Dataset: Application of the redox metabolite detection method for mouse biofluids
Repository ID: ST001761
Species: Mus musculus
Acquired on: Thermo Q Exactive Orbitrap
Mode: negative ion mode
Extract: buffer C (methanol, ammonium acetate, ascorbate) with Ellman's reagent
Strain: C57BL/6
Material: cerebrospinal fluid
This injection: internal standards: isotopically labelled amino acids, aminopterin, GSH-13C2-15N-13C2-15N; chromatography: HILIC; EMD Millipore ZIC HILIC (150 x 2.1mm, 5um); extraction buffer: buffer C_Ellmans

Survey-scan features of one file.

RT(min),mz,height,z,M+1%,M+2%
10.25,153.997,8.1e6,1,6,-
10.25,257.982,7.6e6,1,11,18
10.25,790.942,4.6e6,1,37,24
10.25,169.992,1.5e6,-,-,-
10.25,426.938,1.5e6,1,17,12
10.25,152.989,1.2e6,-,-,-
10.25,192.023,1.2e6,-,-,-
10.25,138.986,1.1e6,-,-,-
10.25,375.038,1.1e6,1,14,1
10.25,115.004,1.0e6,-,-,-
10.25,145.014,9.9e5,-,-,-
10.25,385.063,9.4e5,1,14,3
10.25,91.022,9.1e5,-,-,-
10.25,260.993,8.4e5,1,7,10
10.25,229.987,7.4e5,-,-,-
10.25,570.999,7.3e5,1,27,-
10.50,394.966,7.9e7,1,16,8
10.50,175.025,4.8e7,1,7,1
10.50,306.985,6.5e6,1,12,7
10.50,257.982,4.7e6,1,14,21
10.50,790.942,2.0e6,1,34,22
10.50,367.052,1.9e6,1,15,-
10.50,426.938,1.6e6,1,14,15
10.50,115.004,1.5e6,-,-,-
10.50,135.971,8.8e5,-,-,-
10.50,570.998,8.3e5,1,25,-
10.50,375.038,7.6e5,1,19,-
10.50,359.043,6.5e5,1,14,-
10.63,395.968,2.3e6,-,-,-
10.65,133.014,6.8e5,1,5,-
10.72,111.009,9.6e5,-,-,-
10.72,91.022,8.3e5,-,-,-
10.76,394.965,4.8e7,1,16,8
10.76,306.985,3.9e6,1,12,9
10.76,257.981,2.1e6,1,14,29
10.76,790.942,1.8e6,1,36,-
10.76,426.937,8.7e5,1,18,12
10.83,173.009,1.2e6,-,-,-
10.86,135.030,1.0e7,-,-,-
10.86,207.015,2.1e6,1,6,2
10.86,578.960,1.7e6,1,26,13
10.86,179.056,7.1e5,1,7,-
10.97,394.965,3.9e7,1,16,8
10.97,306.985,3.3e6,1,13,8
10.97,257.981,1.6e6,1,15,27
10.97,426.937,1.0e6,1,19,11
11.05,394.965,7.8e7,1,16,8
11.05,306.985,7.3e6,1,12,8
11.05,257.981,5.4e6,1,12,26
11.05,790.942,4.4e6,1,32,25
11.05,169.992,1.2e6,-,-,-
11.05,138.986,7.7e5,-,-,-
11.23,91.022,8.1e5,-,-,-
11.48,91.022,8.2e5,-,-,-
11.52,394.966,5.6e7,1,17,8
11.52,306.985,4.5e6,1,13,8
11.52,790.942,3.1e6,1,35,23
11.52,257.982,2.9e6,1,11,24
11.59,88.988,2.7e6,1,2,1
11.70,88.988,2.7e6,-,-,-
11.74,394.965,2.4e7,1,16,8
11.74,306.985,2.1e6,1,14,9
11.74,257.981,1.1e6,1,12,30
11.74,91.022,8.3e5,-,-,-
11.85,394.966,1.9e7,1,16,8
11.85,306.986,1.5e6,1,13,10
11.85,96.960,1.2e6,-,-,-
11.85,790.942,1.1e6,1,35,24
11.85,138.971,8.2e5,-,-,-
11.85,257.982,6.8e5,1,11,27
11.89,154.015,9.4e5,-,-,-
11.89,186.004,6.6e5,1,7,-
11.96,91.022,8.7e5,-,-,-
12.00,191.020,9.6e5,1,7,-
12.03,213.982,1.6e6,-,-,-
12.10,123.999,6.5e5,-,-,-
12.18,197.987,5.5e7,1,8,5
12.18,152.989,1.0e6,1,6,5
12.21,153.997,7.5e6,1,6,-
12.21,106.996,9.6e5,-,-,-
12.29,91.022,8.4e5,-,-,-
12.34,394.965,1.1e7,1,17,8
12.34,306.985,9.2e5,1,10,9
12.36,129.019,6.4e5,-,-,-
12.65,198.004,3.7e6,-,-,-
12.76,281.249,1.1e6,1,19,-
12.80,394.965,2.2e7,1,16,8
12.80,175.025,1.2e7,1,7,1
12.80,306.985,1.8e6,1,12,8
12.80,257.981,8.3e5,1,10,27
13.02,394.966,1.4e7,1,16,8
13.02,306.986,1.2e6,1,13,10
13.22,395.968,1.5e6,-,-,-
13.22,306.985,7.8e5,1,11,9
13.22,396.960,7.0e5,-,-,-
13.36,394.965,2.0e7,1,17,8
13.36,306.985,1.6e6,1,12,8
13.56,394.966,2.6e7,1,16,8
13.56,306.986,2.2e6,1,12,8
13.56,153.997,2.1e6,1,5,4
13.56,257.982,1.0e6,1,10,28
13.56,790.942,6.5e5,-,-,-
13.77,394.965,1.4e7,1,16,8
13.77,306.985,1.1e6,1,14,9
14.00,394.965,6.8e7,1,16,8
14.00,175.025,1.5e7,1,7,1
14.00,306.985,6.1e6,1,12,8
14.00,153.997,5.3e6,1,7,4
14.00,257.981,4.2e6,1,12,24
14.00,197.987,2.7e6,1,8,5
14.00,169.992,1.2e6,-,-,-
14.00,91.022,7.8e5,-,-,-
14.00,152.989,7.1e5,-,-,-
14.12,394.965,2.7e7,1,16,8
14.12,306.985,2.0e6,1,11,8
14.12,257.981,8.0e5,1,16,10
14.13,153.997,1.9e6,1,6,-
14.13,176.028,1.1e6,1,18,-
14.15,94.981,2.1e6,-,-,-
14.35,394.965,8.3e6,1,16,8
14.43,394.966,8.4e6,1,15,8
14.66,91.022,8.0e5,-,-,-
14.71,394.966,4.6e6,-,-,-
14.71,410.960,4.4e6,1,15,8
14.71,213.982,1.2e6,1,7,5
14.78,91.022,7.3e5,-,-,-
15.01,91.022,8.4e5,-,-,-
15.21,394.965,5.8e6,1,16,8
15.31,91.022,7.4e5,-,-,-
15.41,91.022,7.3e5,-,-,-
15.59,91.022,7.9e5,-,-,-
16.34,91.022,7.3e5,-,-,-
16.57,91.022,7.3e5,1,3,-
16.74,94.981,1.8e6,-,-,-
16.77,394.965,1.0e7,-,-,-
16.77,396.960,8.4e5,1,16,-
16.86,395.969,1.6e6,1,8,-
17.14,91.022,7.9e5,-,-,-
17.32,197.987,1.6e6,1,7,4
17.55,91.022,7.4e5,-,-,-
17.85,91.022,7.0e5,-,-,-
18.00,91.022,7.1e5,-,-,-
18.05,394.965,1.7e7,1,16,8
18.05,175.025,5.2e6,1,7,-
18.05,306.985,1.3e6,1,13,9
18.05,153.997,1.2e6,1,6,4
18.13,91.022,7.1e5,-,-,-
18.53,94.981,1.6e6,-,-,-
18.58,91.022,7.7e5,-,-,-
18.70,94.981,1.6e6,-,-,-
19.18,140.978,8.3e5,-,-,-
19.26,91.022,7.9e5,-,-,-
19.28,122.968,2.3e6,-,-,-
19.33,100.986,4.2e6,-,-,-
19.46,824.729,7.8e5,-,-,-
19.48,100.986,5.4e6,-,-,-
19.58,228.932,8.6e6,-,-,-
19.58,206.950,3.8e6,-,-,-
19.58,184.968,1.9e6,-,-,-
19.58,440.861,1.5e6,-,-,-
19.58,312.914,1.3e6,-,-,-
19.58,166.957,1.0e6,-,-,-
19.61,188.939,6.8e6,1,2,-
19.61,162.960,6.6e6,1,2,-
19.63,294.904,3.2e6,1,4,2
19.63,268.924,9.8e5,-,-,-
19.63,506.832,8.4e5,-,-,-
19.66,122.968,6.2e6,-,-,-
19.66,140.978,4.8e6,-,-,-
19.68,334.896,3.7e6,1,4,1
19.68,612.799,1.0e6,-,-,-
19.71,347.886,1.2e6,1,6,-
19.71,367.882,1.2e6,1,6,-
19.71,91.022,7.4e5,-,-,-
19.73,400.868,3.7e6,-,-,-
19.86,100.986,6.4e6,-,-,-
20.24,91.022,6.8e5,-,-,-
20.31,91.022,6.6e5,-,-,-
20.49,394.965,1.9e6,-,-,-
20.61,91.022,6.6e5,-,-,-
